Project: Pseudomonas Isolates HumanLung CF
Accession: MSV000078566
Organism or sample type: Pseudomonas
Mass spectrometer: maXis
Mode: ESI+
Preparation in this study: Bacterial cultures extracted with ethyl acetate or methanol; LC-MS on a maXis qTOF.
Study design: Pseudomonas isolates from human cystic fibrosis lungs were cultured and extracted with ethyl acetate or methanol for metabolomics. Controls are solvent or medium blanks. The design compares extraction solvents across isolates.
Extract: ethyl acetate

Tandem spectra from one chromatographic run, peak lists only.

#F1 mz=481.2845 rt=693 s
479.762(235) | 479.266(151) | 455.774(253) | 442.301(385) | 441.295(999)
433.341(229) | 413.135(241) | 353.264(307) | 338.157(313) | 313.714(271)
311.178(211) | 297.154(211) | 282.272(223) | 279.983(229) | 271.155(265)
253.147(229) | 243.944(301) | 226.949(217) | 209.042(349) | 166.090(313)
133.025(217)

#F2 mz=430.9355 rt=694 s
429.321(196) | 429.246(73) | 429.172(85) | 429.131(56) | 428.358(75)
428.224(100) | 405.142(69) | 362.926(74) | 344.276(56) | 326.183(75)
285.254(60) | 228.973(61) | 227.953(116) | 226.950(999) | 208.048(95)
189.166(64) | 183.099(55) | 171.133(66) | 158.962(105) | 157.057(59)
149.024(55) | 132.984(72)

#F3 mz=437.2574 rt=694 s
435.356(824) | 435.273(500) | 435.200(487) | 435.120(512) | 434.207(999)
348.757(450) | 322.307(400) | 321.804(650) | 320.865(475) | 313.098(550)
274.926(462) | 253.125(650) | 240.779(650) | 218.125(637) | 217.099(550)

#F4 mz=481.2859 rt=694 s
479.740(255) | 479.414(220) | 478.487(225) | 478.283(274) | 442.302(299)
441.405(225) | 441.299(999) | 417.209(181) | 407.187(186) | 394.014(211)
340.252(176) | 321.054(191) | 310.168(201) | 309.164(196) | 304.969(181)
271.289(230) | 239.148(225) | 226.948(206) | 199.095(284) | 149.024(220)
135.004(255) | 133.087(225)

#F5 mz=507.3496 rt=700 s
505.450(431) | 505.303(778) | 504.513(462) | 491.458(473) | 481.044(483)
469.326(999) | 441.301(799) | 440.164(589) | 438.234(526) | 437.227(872)
421.232(557) | 407.211(483) | 382.859(473) | 294.215(547) | 285.170(410)
268.968(452) | 264.134(462) | 243.134(473) | 227.128(431) | 163.152(568)
147.078(462) | 140.079(547)

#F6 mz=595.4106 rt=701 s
593.363(517) | 563.359(456) | 550.588(500) | 547.283(429) | 527.302(464)
525.362(412) | 525.283(999) | 471.263(421) | 458.215(368) | 457.832(377)
456.254(377) | 438.813(377) | 310.312(377) | 309.986(386) | 282.954(394)
280.229(464) | 226.948(368) | 218.916(403) | 211.159(421) | 200.104(543)
184.886(386) | 135.004(403)

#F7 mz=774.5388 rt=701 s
772.684(116) | 772.489(707) | 771.484(999) | 663.583(106) | 634.871(116)
506.297(110) | 479.224(130) | 478.231(120) | 455.240(144) | 449.207(104)
441.232(102) | 433.929(102) | 430.917(204) | 327.225(158) | 316.214(102)
227.951(110) | 226.952(204) | 185.991(154) | 176.997(152) | 167.978(208)
158.964(172) | 122.096(118)

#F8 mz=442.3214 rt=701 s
440.316(609) | 440.264(718) | 439.789(999) | 439.351(703) | 439.249(984)
399.237(593) | 396.431(718) | 395.125(718) | 332.357(625) | 325.304(562)
322.118(625) | 303.006(734) | 299.160(625) | 273.062(734) | 271.148(781)
244.264(578) | 236.990(718) | 234.854(703) | 231.079(562) | 217.104(749)
166.873(562) | 129.986(593)

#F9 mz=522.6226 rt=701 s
520.529(670) | 520.327(999) | 519.526(588) | 519.308(517) | 518.851(706)
503.297(517) | 483.338(482) | 459.434(729) | 455.757(553) | 455.307(447)
451.181(470) | 430.913(506) | 425.130(588) | 407.127(482) | 401.961(459)
399.225(553) | 368.395(459) | 368.254(659) | 296.259(623) | 268.276(470)
213.071(517) | 141.124(541)

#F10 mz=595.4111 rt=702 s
593.503(243) | 593.373(279) | 592.524(195) | 592.402(256) | 584.565(190)
561.076(199) | 550.602(203) | 549.407(234) | 547.273(225) | 538.554(195)
525.290(999) | 509.620(195) | 460.804(217) | 459.928(221) | 430.938(199)
390.382(208) | 362.928(340) | 337.097(279) | 336.819(221) | 303.165(239)
214.118(190) | 199.087(199)

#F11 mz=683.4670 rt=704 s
681.565(929) | 681.437(531) | 680.580(445) | 660.732(375) | 633.484(344)
617.501(375) | 615.496(484) | 613.333(999) | 583.676(390) | 507.807(359)
480.905(351) | 478.939(367) | 434.369(351) | 426.991(383) | 362.974(492)
362.920(367) | 288.194(344) | 229.208(406) | 226.953(375) | 178.110(344)
147.118(406) | 122.097(476)

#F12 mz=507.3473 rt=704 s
505.517(486) | 505.277(385) | 504.446(385) | 441.295(403) | 437.232(999)
417.240(449) | 411.289(394) | 382.307(385) | 382.182(403) | 371.146(440)
319.040(431) | 304.984(476) | 276.155(541) | 254.253(440) | 241.221(394)
235.129(385) | 220.837(403) | 170.096(385) | 144.082(586) | 141.053(458)
127.054(440) | 98.033(476)
